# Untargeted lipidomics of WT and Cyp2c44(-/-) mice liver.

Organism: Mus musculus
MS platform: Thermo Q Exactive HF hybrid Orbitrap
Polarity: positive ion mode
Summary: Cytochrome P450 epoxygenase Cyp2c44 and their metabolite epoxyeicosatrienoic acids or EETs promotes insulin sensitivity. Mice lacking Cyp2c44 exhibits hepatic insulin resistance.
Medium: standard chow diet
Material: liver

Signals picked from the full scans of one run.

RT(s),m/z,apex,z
521,1562.1387,1.3e6,-
521,1449.0449,1.2e6,1
522,1544.1594,8.5e6,1
522,724.5285,5.1e6,1
522,710.5730,3.1e6,-
522,818.5689,2.9e6,1
522,583.5121,2.2e6,-
522,1510.1152,2.0e6,-
522,1486.1088,1.4e6,-
522,1503.1190,1.3e6,-
523,818.6068,1.4e6,1
524,1584.0939,6.1e6,1
524,1377.0893,2.4e6,-
525,1403.1020,1.9e6,1
525,637.5511,1.2e6,-
526,1453.1195,5.1e6,1
526,730.5396,1.7e6,-
527,820.6216,7.8e6,1
527,1560.0960,4.0e6,1
527,1427.1051,1.7e6,1
527,667.5294,1.0e6,1
528,757.6231,5.6e6,1
528,1598.2051,4.8e6,1
528,809.6538,3.6e6,1
528,850.6312,2.9e6,-
528,520.5078,2.9e6,1
528,783.6398,2.5e6,1
528,818.3856,1.8e6,-
528,806.9099,1.8e6,-
528,1560.1941,1.5e6,1
528,1499.1511,1.5e6,-
528,711.5759,1.4e6,-
528,300.9898,1.4e6,-
528,1479.1350,1.3e6,-
528,1436.0752,1.2e6,1
529,888.6479,4.1e6,1
529,203.1502,3.8e6,2
529,203.1562,2.8e6,-
529,1586.2072,2.4e6,1
529,203.4009,1.8e6,-
529,1592.1582,1.8e6,1
529,203.4070,1.3e6,-
530,794.6073,5.4e6,1
530,1486.0810,5.1e6,1
530,1542.1415,4.8e6,1
530,790.5618,2.9e6,1
530,1568.1592,2.8e6,1
530,1530.1408,2.3e6,1
531,806.5702,9.9e6,1
531,822.6375,7.0e6,1
531,1557.1580,4.2e6,-
531,1518.1420,3.3e6,1
531,1462.0803,3.0e6,1
531,1521.0987,2.5e6,-
531,684.2029,2.4e6,1
531,1550.1121,1.5e6,1
531,692.5218,1.1e6,1
531,1204.7764,1.1e6,1
532,804.6271,6.9e6,1
532,669.5460,2.1e6,1
532,694.5613,1.9e6,-
532,1492.1253,1.3e6,1
533,766.6121,9.2e6,1
533,795.5741,6.4e6,-
533,797.6572,6.2e6,1
533,643.5294,4.0e6,1
533,1526.1141,3.1e6,1
533,622.6507,2.6e6,1
533,1387.0715,1.8e6,1
533,200.1501,1.7e6,-
533,656.5275,1.7e6,1
533,851.6349,1.5e6,-
533,1413.0871,1.5e6,1
533,834.6396,1.4e6,-
533,539.4455,1.2e6,-
533,200.1561,1.1e6,-
533,698.5721,5.8e6,1
533,526.5182,5.8e6,1
533,540.5340,5.3e6,1
533,569.4928,3.9e6,1
533,1522.1116,3.8e6,1
533,1496.1004,3.4e6,1
533,617.5149,3.0e6,1
533,808.5827,2.8e6,1
533,1552.1241,2.4e6,1
533,832.6639,1.9e6,1
533,890.6619,1.9e6,1
533,1548.1214,1.8e6,1
533,361.2735,1.7e6,-
533,1565.1343,1.7e6,-
533,777.6482,1.1e6,-
533,682.5399,1.1e6,1
533,1279.0733,1.1e6,1
533,590.5140,1.0e6,-
534,267.2104,9.2e6,1
534,732.5552,7.1e6,1
534,672.5563,5.9e6,1
534,567.4765,3.7e6,1
534,872.6526,3.3e6,1
534,552.5338,2.8e6,-
534,876.6473,2.3e6,1
534,1532.1548,2.0e6,1
534,549.4646,1.5e6,-
534,209.6540,1.4e6,-
534,1567.1684,1.4e6,-
534,1253.0597,1.4e6,-
534,600.4978,1.3e6,-
534,1504.1198,1.2e6,1
534,695.5648,1.2e6,-
534,269.2262,1.0e6,-
535,1558.1738,3.6e6,1
535,549.4867,3.3e6,1
535,716.5977,2.2e6,-
536,702.5433,8.0e6,1
536,846.6392,6.6e6,1
536,311.2576,6.6e6,1
536,1183.0207,5.8e6,1
536,1407.1360,5.7e6,1
536,1209.0347,5.7e6,1
536,1177.0306,4.5e6,1
536,789.5348,4.2e6,-
536,558.5094,3.7e6,1
536,742.6110,3.3e6,1
536,789.5517,3.3e6,-
536,1584.1893,2.8e6,1
536,780.6302,1.9e6,1
536,1151.0157,1.6e6,-
536,567.4987,1.5e6,-
536,1543.1785,1.5e6,-
536,285.2419,1.4e6,-
536,1056.2786,1.2e6,1
536,1492.1530,1.2e6,-
536,1550.2066,7.0e6,1
536,874.6699,3.7e6,1
536,1381.1196,3.1e6,1
536,789.6892,3.1e6,-
536,614.3206,2.1e6,-
536,1490.1518,1.9e6,-
536,610.6337,1.9e6,-
536,1516.1637,1.7e6,1
536,633.5646,1.5e6,-
536,641.5121,1.3e6,-
537,300.9859,1.4e6,-
538,728.5584,7.3e6,1
538,263.2366,3.4e6,-
538,300.9937,1.6e6,-
538,633.5944,1.1e6,-
538,245.2260,1.0e6,-
539,203.6540,1.8e6,-
539,615.4971,1.7e6,-
539,1206.7923,1.6e6,1
539,642.5450,1.6e6,-
539,203.6600,1.5e6,-
539,1573.2625,1.4e6,1
539,607.8163,1.3e6,-
539,202.9190,1.2e6,-
539,202.9132,1.1e6,-
540,538.5185,5.1e6,1
540,734.6069,3.4e6,1
540,830.6066,3.4e6,1
540,622.5413,3.0e6,-
540,645.5434,2.4e6,-
540,676.5293,2.2e6,-
540,1560.1852,2.1e6,-
540,632.5256,1.7e6,-
540,1365.0874,1.5e6,1
540,1281.0919,1.5e6,-
540,1391.1057,1.1e6,1
540,786.7421,1.0e6,-
541,1505.1979,4.8e6,1
541,916.6802,4.1e6,1
541,1531.2131,3.8e6,1
541,674.5727,3.8e6,1
541,1492.1286,3.2e6,1
541,852.6460,3.1e6,1
541,1557.2293,2.1e6,-
541,763.6499,1.7e6,-
541,512.5031,1.2e6,-
541,818.5949,1.2e6,-
541,784.6301,1.1e6,-
541,600.5723,1.1e6,-
541,720.5548,1.1e7,1
541,618.5824,1.0e7,1
541,822.6381,9.3e6,1
541,730.6015,7.9e6,1
541,670.5771,5.8e6,1
541,758.2237,5.6e6,1
541,876.6856,2.8e6,1
541,1518.1448,2.6e6,1
541,761.2196,1.9e6,-
541,1544.1591,1.5e6,-
541,950.7439,1.2e6,-
542,644.5979,7.3e6,1
542,627.5361,2.9e6,1
542,782.6521,2.5e6,1
542,669.5460,2.0e6,1
542,738.6024,2.0e6,1
542,764.6419,1.7e6,-
542,716.5565,1.5e6,-
542,1122.7718,1.2e6,-
